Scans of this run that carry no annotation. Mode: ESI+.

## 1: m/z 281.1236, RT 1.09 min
70.0712/7%
84.0843/6%
103.0595/15%
110.0756/4%
118.0667/4%
120.0861/100%
121.0904/8%
123.0506/5%
136.0806/9%
146.0630/11%
151.1277/4%
159.0965/8%
188.0742/6%
219.1879/8%
235.1845/20%
236.1882/5%

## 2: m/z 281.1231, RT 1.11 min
70.0729/6%
84.0881/6%
103.0597/7%
118.0694/4%
120.0857/100%
121.0883/10%
130.0712/6%
130.0919/4%
134.0995/4%
146.0654/11%
150.0823/5%
151.1263/11%
235.1844/18%

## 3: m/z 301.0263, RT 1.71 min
84.0839/4%
107.0641/8%
108.0719/18%
130.0900/6%
159.0824/5%
169.0688/7%
185.0877/29%
186.0946/100%
187.0992/10%
204.0356/15%
219.0452/12%
221.0632/53%
222.0597/4%
223.0601/12%

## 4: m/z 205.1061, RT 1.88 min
91.0612/7%
115.0600/15%
117.0644/11%
118.0708/98%
119.0730/6%
130.0710/27%
132.0863/22%
142.0700/24%
143.0783/39%
144.0505/11%
144.0863/45%
145.0877/6%
146.0650/100%
147.0687/8%
159.0966/10%
162.0598/16%
170.0635/23%
188.0746/17%

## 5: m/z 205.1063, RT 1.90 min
115.0591/13%
117.0640/16%
118.0701/100%
119.0731/6%
130.0709/16%
132.0858/32%
142.0714/26%
143.0779/49%
144.0511/5%
144.0856/46%
146.0648/97%
147.0693/5%
155.0647/8%
159.0972/18%
162.0606/6%
170.0644/13%
188.0748/20%

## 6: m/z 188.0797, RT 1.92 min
91.0605/22%
115.0597/26%
116.0661/8%
117.0646/15%
118.0704/100%
119.0740/8%
142.0703/27%
143.0783/90%
144.0473/5%
144.0853/38%
146.0650/40%
155.0622/4%
170.0641/14%

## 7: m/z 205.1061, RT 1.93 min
91.0602/7%
115.0593/20%
116.0630/4%
117.0638/15%
118.0703/98%
119.0729/5%
130.0702/20%
132.0857/25%
142.0708/20%
143.0777/55%
144.0858/49%
146.0652/100%
147.0667/4%
155.0642/5%
159.0972/18%
170.0647/21%
188.0744/14%

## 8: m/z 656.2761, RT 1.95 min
74.0679/9%
138.0579/8%
139.0548/9%
153.0703/9%
171.0823/8%
181.0654/72%
182.0861/54%
195.0816/25%
199.0767/30%
211.1146/12%
212.1078/20%
240.1052/9%
258.1123/100%
271.1331/8%
306.1035/14%
330.1673/27%
331.1740/12%
515.2189/8%

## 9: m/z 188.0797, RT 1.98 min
91.0600/17%
115.0599/40%
116.0641/6%
117.0638/15%
118.0704/100%
142.0698/27%
143.0777/70%
144.0853/29%
146.0649/29%
155.0654/5%
170.0659/7%

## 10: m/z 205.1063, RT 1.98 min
91.0600/9%
115.0595/17%
117.0636/12%
118.0703/100%
119.0732/5%
130.0702/19%
132.0859/32%
142.0699/24%
143.0779/48%
144.0856/47%
146.0650/96%
147.0680/7%
155.0647/5%
159.0965/18%
170.0650/20%
188.0754/16%

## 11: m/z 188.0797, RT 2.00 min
91.0600/21%
115.0599/37%
116.0642/8%
117.0635/18%
118.0705/100%
119.0740/8%
142.0700/26%
143.0776/79%
144.0847/25%
146.0653/32%
155.0654/7%
170.0661/10%

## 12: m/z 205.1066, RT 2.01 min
91.0599/8%
115.0593/19%
117.0633/15%
118.0705/100%
119.0742/6%
130.0697/21%
132.0858/36%
142.0702/25%
143.0776/50%
144.0858/50%
145.0892/4%
146.0651/99%
147.0687/8%
155.0647/5%
159.0969/17%
170.0650/20%
188.0750/16%

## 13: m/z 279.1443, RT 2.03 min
70.0700/6%
84.0878/5%
91.0593/14%
100.0818/13%
116.0753/27%
118.0924/12%
119.0558/21%
136.0807/100%
137.0842/9%
147.0462/4%
149.0280/4%
215.0886/5%

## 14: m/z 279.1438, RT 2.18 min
91.0609/14%
100.0806/38%
110.0764/5%
116.0738/26%
118.0913/37%
119.0542/27%
123.0833/7%
136.0813/100%
137.0859/5%
249.0363/6%

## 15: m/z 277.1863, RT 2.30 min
70.0721/13%
82.0711/7%
91.0596/16%
100.0816/53%
107.0537/4%
110.0763/5%
116.0764/22%
118.0913/41%
119.0545/27%
120.0844/8%
136.0808/100%
137.0840/5%
166.9853/5%
234.9548/6%

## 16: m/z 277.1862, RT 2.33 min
70.0724/11%
86.1027/5%
91.0605/19%
100.0814/50%
107.0533/7%
116.0771/32%
118.0696/5%
118.0915/47%
119.0543/21%
120.0866/8%
121.0346/4%
136.0814/100%
137.0841/5%
156.0833/5%
175.0900/4%
234.9562/10%

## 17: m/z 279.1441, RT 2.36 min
70.0718/8%
91.0598/15%
100.0812/24%
116.0753/22%
118.0917/17%
119.0552/17%
120.0861/8%
123.0847/6%
136.0809/100%
137.0851/7%

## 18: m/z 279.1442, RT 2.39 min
70.0720/7%
91.0598/17%
100.0821/12%
110.0758/4%
116.0762/21%
118.0918/6%
119.0547/21%
120.0867/7%
123.0833/5%
136.0812/100%
137.0842/8%

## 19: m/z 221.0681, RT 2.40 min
107.0657/17%
108.0739/69%
159.0839/10%
169.0712/5%
170.0785/7%
185.0878/75%
186.0947/100%

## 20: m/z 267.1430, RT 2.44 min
70.0707/8%
74.0670/13%
91.0602/14%
110.0783/22%
115.0634/7%
120.0865/100%
121.0848/7%
124.0802/6%
135.0969/6%
136.0814/11%
144.0846/6%
146.0652/9%
156.0832/11%
162.0593/6%
166.0900/17%
176.1101/7%
221.1342/7%
267.1409/6%

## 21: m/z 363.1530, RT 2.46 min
84.0875/6%
86.0408/11%
110.0752/5%
150.0614/8%
156.0838/4%
167.1102/8%
170.0836/4%
176.0749/5%
205.0971/4%
206.1070/7%
219.0767/5%
232.1160/6%
260.1063/30%
278.1163/49%
279.1221/5%
304.0945/100%
305.0993/8%
306.1001/5%

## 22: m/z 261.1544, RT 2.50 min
70.0710/7%
84.0509/72%
84.0874/24%
86.1022/100%
101.0759/7%
110.0777/9%
120.0847/24%
130.0560/30%
130.0909/15%
132.1076/59%
133.1094/7%
143.1232/24%
146.0655/17%
170.0661/7%
170.1215/10%
188.0743/8%
189.1283/10%
198.1156/12%

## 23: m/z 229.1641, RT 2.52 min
69.0776/5%
70.0721/28%
84.0851/5%
86.1030/85%
110.0768/16%
116.0758/100%

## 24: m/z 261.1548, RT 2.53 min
70.0729/10%
84.0501/72%
84.0855/18%
86.1028/100%
87.1057/10%
102.0619/10%
120.0860/14%
129.1087/12%
130.0677/11%
130.0926/11%
132.0875/17%
132.1063/62%
142.0549/15%
143.1241/32%
146.0644/11%
159.0941/18%
189.1275/17%
198.1178/15%

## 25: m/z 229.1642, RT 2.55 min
69.0768/8%
70.0723/32%
84.0866/6%
86.1021/80%
110.0764/8%
116.0760/100%
117.0776/8%

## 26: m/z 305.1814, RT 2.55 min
82.0718/7%
84.0867/11%
85.0336/9%
86.1037/14%
100.0811/100%
110.0751/10%
125.0641/12%
130.0919/8%
132.1069/8%
137.1129/22%
143.0774/9%
146.0859/38%
162.0599/7%
221.1688/13%
227.0967/8%
259.1692/10%
264.2117/17%
266.1874/7%

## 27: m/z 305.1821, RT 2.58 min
84.0871/10%
85.0349/15%
86.1023/8%
97.0707/7%
100.0814/100%
101.0834/7%
110.0751/7%
125.0649/28%
132.1066/15%
137.1124/28%
143.0751/10%
146.0859/32%
169.1393/6%
221.1679/7%
227.0950/7%
259.1696/10%
264.2108/14%
266.1907/10%

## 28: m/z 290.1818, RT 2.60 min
72.0886/15%
74.0662/29%
84.0880/21%
86.1020/52%
110.0763/16%
120.0856/10%
130.0919/12%
131.0874/26%
132.1069/100%
136.0836/15%
143.1232/58%
144.1089/12%
144.1237/10%
147.0495/12%
162.0592/12%
189.1270/30%
225.1076/9%
271.1071/9%

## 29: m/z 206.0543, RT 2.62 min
104.0527/6%
105.0383/6%
132.0495/68%
135.0949/4%
144.0854/6%
146.0634/6%
148.0456/16%
160.0450/27%
162.0596/14%
165.0604/4%
174.9881/6%
178.0548/100%
179.0580/5%

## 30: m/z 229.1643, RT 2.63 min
69.0767/5%
70.0722/33%
72.0873/30%
84.0859/5%
86.1028/63%
87.1048/4%
116.0760/100%
117.0790/4%
149.0655/4%

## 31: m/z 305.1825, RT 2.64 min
82.0713/9%
85.0345/21%
86.1021/10%
100.0813/100%
110.0761/13%
115.0802/8%
125.0646/35%
132.1068/11%
137.1123/36%
143.0763/12%
145.1030/11%
146.0867/33%
156.0803/11%
221.1682/13%
227.0963/11%
259.1693/9%
264.2102/25%
266.1911/13%

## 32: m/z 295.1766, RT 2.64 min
70.0718/7%
72.0879/7%
84.0866/23%
86.1022/100%
107.0547/9%
120.0854/8%
123.0509/11%
124.0461/8%
129.1077/24%
130.0917/39%
136.0808/45%
137.0645/22%
147.0525/8%
147.1180/28%
165.0596/26%
167.1217/7%
206.1237/10%
236.1318/8%

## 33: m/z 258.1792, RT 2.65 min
72.0874/17%
84.0507/41%
84.0877/12%
86.1028/57%
110.0779/31%
112.0930/11%
116.0751/22%
138.0949/48%
142.1034/15%
155.1228/16%
156.0852/14%
158.0966/37%
170.0657/29%
175.1236/44%
182.1317/13%
183.1169/100%
200.1432/17%
239.0905/12%

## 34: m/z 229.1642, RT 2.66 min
70.0722/28%
72.0877/25%
84.0883/4%
86.1022/55%
116.0759/100%
117.0794/5%

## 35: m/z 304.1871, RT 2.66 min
69.0767/7%
84.0877/11%
85.0344/51%
86.1020/9%
97.0706/17%
100.0814/82%
115.0806/19%
125.0652/100%
132.1078/8%
137.1108/11%
143.0754/36%
144.1069/16%
145.1030/8%
146.0864/27%
227.0956/28%
245.1048/11%
259.1679/9%
264.2132/9%

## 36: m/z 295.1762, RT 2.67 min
69.0768/10%
84.0866/19%
86.1024/100%
87.1057/5%
91.0608/5%
107.0545/13%
110.0749/6%
119.0559/6%
120.0860/8%
123.0501/15%
129.1075/9%
130.0916/16%
136.0800/42%
137.0656/7%
147.1177/16%
165.0602/21%
182.0856/10%
206.1216/16%

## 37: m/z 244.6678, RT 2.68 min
70.0723/12%
72.0878/14%
84.0520/11%
84.0871/40%
86.1021/23%
129.1070/14%
130.0918/25%
147.1174/17%
156.0853/33%
182.0670/47%
202.0777/68%
214.0780/13%
215.0849/76%
216.0922/15%
217.1008/55%
218.1089/18%
228.0768/16%
230.1082/100%

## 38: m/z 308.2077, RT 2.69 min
84.0868/5%
86.1036/6%
110.0771/4%
137.1126/100%
138.1154/8%
150.1202/5%
205.1742/6%
220.1855/10%
221.1694/41%
222.1729/6%
222.2006/6%
262.1960/16%
264.2108/64%
265.2145/9%
266.1902/36%
267.1938/5%
290.1904/5%

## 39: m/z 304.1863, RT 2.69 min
69.0766/7%
84.0876/9%
85.0346/70%
86.1019/9%
97.0707/23%
100.0813/23%
110.0760/7%
115.0804/25%
125.0646/100%
130.0905/7%
137.1126/27%
143.0760/44%
144.1077/16%
146.0859/5%
221.1679/11%
227.0965/26%
264.2123/12%
266.1895/7%

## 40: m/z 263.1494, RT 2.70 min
70.0710/34%
84.0879/23%
91.0609/10%
107.0555/10%
110.0792/12%
115.0593/7%
120.0852/14%
130.0925/8%
132.0850/9%
136.0812/20%
142.0706/35%
144.0867/9%
147.1186/8%
159.0949/8%
160.0806/6%
170.0651/100%
171.0709/8%
188.0745/30%

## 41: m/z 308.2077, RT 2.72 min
84.0861/8%
86.1020/6%
110.0770/8%
129.1082/6%
130.0916/6%
137.1127/100%
140.0747/8%
156.0792/7%
163.1272/5%
205.1767/5%
220.1872/8%
221.1679/35%
222.1702/5%
262.1955/17%
264.2110/55%
265.2124/8%
266.1901/31%
290.1933/7%

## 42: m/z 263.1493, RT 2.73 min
70.0716/15%
84.0849/10%
86.1024/11%
107.0560/6%
110.0774/10%
115.0590/8%
118.0699/5%
120.0865/8%
136.0812/12%
142.0688/19%
144.0844/5%
170.0644/100%
171.0681/12%
175.1233/7%
188.0750/25%
189.0781/6%
261.1341/5%

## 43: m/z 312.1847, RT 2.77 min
70.0727/18%
72.0876/29%
84.0866/23%
104.0590/11%
110.0769/26%
116.0763/17%
129.1076/21%
130.0907/36%
136.0812/100%
137.0835/14%
142.0909/30%
147.1172/38%
152.0755/13%
156.0815/18%
171.1516/11%
187.1120/31%
215.1441/12%
266.1903/11%

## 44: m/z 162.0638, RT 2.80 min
89.0449/39%
105.0508/5%
106.0718/6%
107.0552/12%
116.0548/100%
117.0598/14%
133.0574/7%
134.0653/33%
144.0496/69%
145.0546/7%

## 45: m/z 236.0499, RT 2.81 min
84.0884/5%
106.0704/5%
116.0559/8%
120.0855/5%
133.0571/7%
134.0657/18%
136.0805/6%
144.0494/12%
161.0515/15%
162.0596/100%
163.0621/11%
176.0747/6%
178.0546/8%
208.0662/7%
210.0505/8%
220.0341/7%
228.0591/7%
233.9899/5%

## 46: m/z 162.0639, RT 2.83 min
89.0443/35%
106.0704/7%
107.0543/13%
116.0548/100%
117.0599/11%
133.0580/7%
134.0651/37%
144.0499/57%
145.0535/6%
162.0601/44%

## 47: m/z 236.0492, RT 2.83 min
84.0861/6%
86.1014/5%
116.0549/10%
130.0938/4%
134.0650/18%
144.0496/25%
145.0559/4%
146.0645/7%
148.0443/7%
161.0532/6%
162.0602/100%
163.0614/8%
202.0206/6%
208.0105/8%
210.0481/7%
220.0322/14%
228.0583/10%
233.9878/6%

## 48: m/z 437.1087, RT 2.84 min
162.0600/27%
163.0631/4%
208.0646/6%
230.0466/100%
231.0496/11%
264.0228/5%
282.0321/15%

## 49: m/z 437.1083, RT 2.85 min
162.0598/23%
190.0543/4%
208.0653/5%
230.0466/100%
231.0497/10%
264.0222/5%
282.0315/13%

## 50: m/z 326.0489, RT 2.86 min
118.0926/13%
162.0596/50%
232.0322/27%
233.0406/89%
234.0441/15%
246.0477/66%
252.0039/16%
260.0272/35%
261.0343/67%
262.0406/16%
264.0058/28%
265.0127/22%
279.0295/17%
279.9997/100%
280.0339/14%
281.0032/12%
295.0222/48%
308.0306/52%

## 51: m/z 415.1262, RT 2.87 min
162.0598/100%
163.0631/11%
190.0544/24%
208.0648/40%
209.0679/4%

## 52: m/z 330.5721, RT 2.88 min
144.0492/5%
162.0598/100%
163.0631/11%
190.0549/5%
192.0380/5%
202.0222/7%
210.0482/9%
220.0312/7%
228.0586/6%
238.0428/15%
246.0125/4%
254.0377/8%
256.0533/12%
264.0219/15%
282.0324/38%
283.0350/5%
300.0427/5%

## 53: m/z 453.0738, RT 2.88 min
84.0871/8%
86.1023/27%
120.0830/9%
156.0823/11%
162.0605/53%
190.0549/15%
208.0633/20%
238.0411/11%
245.1156/7%
245.1916/48%
246.0151/14%
246.1934/12%
254.0377/6%
256.0562/12%
264.0222/27%
282.0312/100%
283.0351/11%
300.0414/10%

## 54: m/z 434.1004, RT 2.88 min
162.0600/60%
163.0628/8%
190.0536/13%
191.0733/4%
208.0642/14%
230.0466/100%
246.0114/5%
256.0529/5%
264.0221/10%
282.0323/28%
283.0358/5%
300.0446/5%

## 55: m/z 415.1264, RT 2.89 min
162.0598/100%
163.0634/10%
190.0546/22%
208.0647/34%
209.0676/5%

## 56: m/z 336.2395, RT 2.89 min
72.0876/16%
86.1016/12%
99.0954/13%
100.0811/100%
107.0543/32%
110.0760/11%
119.0667/9%
121.0803/10%
129.1068/10%
130.0906/9%
136.0821/10%
147.0603/44%
162.0597/27%
171.1538/34%
188.1797/30%
206.1214/32%
220.1384/37%
319.2050/28%

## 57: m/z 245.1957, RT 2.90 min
69.0766/6%
84.0856/19%
85.0339/9%
86.1027/100%
102.0964/7%
110.0758/7%
120.0865/14%
123.1220/8%
144.0504/13%
162.0604/44%
188.0394/9%
192.0387/7%
209.0984/8%
210.0470/11%
220.0316/12%
228.0585/10%
236.0246/7%
238.0427/13%

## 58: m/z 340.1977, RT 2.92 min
84.0872/4%
86.1029/6%
110.0759/4%
119.0649/10%
121.0814/29%
136.0809/6%
147.0602/100%
147.0970/6%
148.0636/10%
163.0904/10%
278.1519/7%
322.1818/20%

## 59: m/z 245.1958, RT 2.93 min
84.0866/23%
85.0342/11%
86.1027/100%
87.1063/7%
102.0960/12%
110.0748/11%
120.0858/12%
121.0339/7%
130.0712/9%
132.0864/8%
155.1219/8%
159.0967/8%
162.0600/48%
202.0233/6%
208.0339/6%
209.1004/10%
210.0475/13%
238.0461/9%

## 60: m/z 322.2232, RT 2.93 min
86.1026/10%
110.0767/7%
151.1282/98%
152.1312/8%
219.1889/6%
234.2003/18%
235.1845/46%
236.2144/10%
260.1244/8%
276.2108/28%
278.1356/17%
278.2262/100%
279.2305/21%
280.1704/14%
280.2064/36%
281.2100/7%
304.2049/7%
320.2012/9%

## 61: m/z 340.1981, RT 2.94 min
70.0700/11%
84.0865/15%
86.1025/16%
110.0766/34%
120.0847/15%
121.0804/36%
136.0811/14%
147.0603/100%
162.0598/22%
176.0612/18%
209.1316/12%
235.1323/17%
278.1567/11%
295.0963/17%
313.1079/16%
322.1789/19%
338.2145/11%
340.1937/14%

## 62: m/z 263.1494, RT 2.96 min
70.0719/5%
103.0596/12%
116.0755/23%
120.0861/100%
121.0891/8%
177.0671/5%
221.0604/8%
247.0754/4%

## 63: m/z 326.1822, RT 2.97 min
70.0717/8%
86.1024/14%
110.0765/17%
116.0756/8%
120.0860/5%
136.0824/5%
183.1533/5%
185.1687/6%
253.1567/5%
262.1595/10%
265.1599/5%
280.1685/100%
281.1715/11%

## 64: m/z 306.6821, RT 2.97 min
84.0498/15%
86.1036/47%
110.0761/100%
120.0863/16%
129.1064/20%
130.0695/21%
137.1131/17%
175.1239/15%
176.0880/24%
194.0960/15%
220.1857/24%
221.1077/32%
221.1680/38%
249.1012/24%
264.2098/80%
266.1912/29%
267.1117/17%
305.1569/30%

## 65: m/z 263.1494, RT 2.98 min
70.0719/7%
72.0873/5%
103.0601/13%
116.0759/24%
120.0860/100%
121.0892/8%

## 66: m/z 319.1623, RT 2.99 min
70.0713/12%
86.1026/15%
110.0764/12%
114.0966/17%
130.0910/9%
136.0795/8%
150.0599/11%
156.0829/8%
159.1186/9%
160.1019/9%
231.0803/33%
233.1437/13%
259.1233/32%
277.1331/100%
278.1367/13%
284.1179/15%
302.1289/37%
303.1300/8%

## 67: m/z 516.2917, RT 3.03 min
72.0863/10%
84.0865/9%
86.1016/15%
110.0769/12%
116.0771/13%
143.1236/10%
169.1366/9%
175.1230/22%
187.1142/13%
187.1489/100%
188.1519/13%
201.1275/10%
215.1430/14%
229.1550/10%
230.0818/9%
344.1205/17%
375.2406/13%
474.3025/20%

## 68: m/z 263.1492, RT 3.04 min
70.0718/6%
103.0598/13%
116.0758/25%
120.0858/100%
121.0892/7%

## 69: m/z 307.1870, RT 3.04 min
70.0721/100%
84.0869/9%
86.1032/7%
110.0763/29%
112.0916/73%
120.0855/8%
130.0698/11%
130.0917/13%
137.0650/26%
146.0327/10%
146.0668/7%
150.0598/6%
156.0846/9%
159.0971/7%
170.1008/21%
173.1321/5%
175.1239/8%
203.0359/7%

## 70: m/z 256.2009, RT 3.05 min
96.0857/5%
108.0858/4%
122.1024/4%
220.1732/54%
221.1762/8%
238.1841/100%
239.1875/10%

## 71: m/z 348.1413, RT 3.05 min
84.0863/5%
86.1025/8%
105.0618/10%
110.0790/5%
129.1071/11%
132.0493/53%
133.0550/11%
136.0793/7%
147.1199/5%
155.0864/5%
216.1148/7%
244.1121/47%
245.1118/9%
248.1456/12%
313.0965/6%
329.1135/5%
330.1230/100%
331.1270/13%

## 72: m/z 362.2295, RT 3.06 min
85.0348/48%
95.0911/58%
109.1062/22%
137.1012/71%
139.0807/28%
144.1068/20%
155.1113/24%
165.0959/100%
166.0987/8%
183.1063/24%
201.1175/13%
229.1121/14%
239.1320/88%
240.1348/9%
267.1254/7%
288.1845/9%
330.1233/7%
348.1337/8%

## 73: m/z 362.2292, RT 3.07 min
85.0343/60%
95.0913/68%
109.1066/26%
137.1011/80%
138.1039/8%
139.0802/33%
144.1064/25%
147.0849/9%
155.1119/26%
165.0958/100%
166.0985/9%
183.1071/24%
201.1167/13%
229.1114/13%
239.1318/94%
240.1352/11%
285.1368/8%
288.1840/9%

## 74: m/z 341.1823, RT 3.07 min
86.1024/26%
102.0607/6%
108.0495/100%
109.0550/7%
110.0757/8%
120.0501/7%
122.0649/30%
124.0437/6%
126.0602/60%
138.0596/42%
148.0450/9%
162.0601/23%
166.0550/96%
167.0563/7%
170.1218/11%
251.1425/21%
297.1487/92%
298.1516/7%

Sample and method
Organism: Mus musculus
Mass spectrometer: impact
Run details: time: day 0 post-infection; latitude and longitude as deposited: 32.84 N, 117.26 W; health: healthy; material: feces; extract: 50% methanol; infection phase: pre; method: LC-MS C18 positive ESI, maXis Impact; treatment: uninfected control
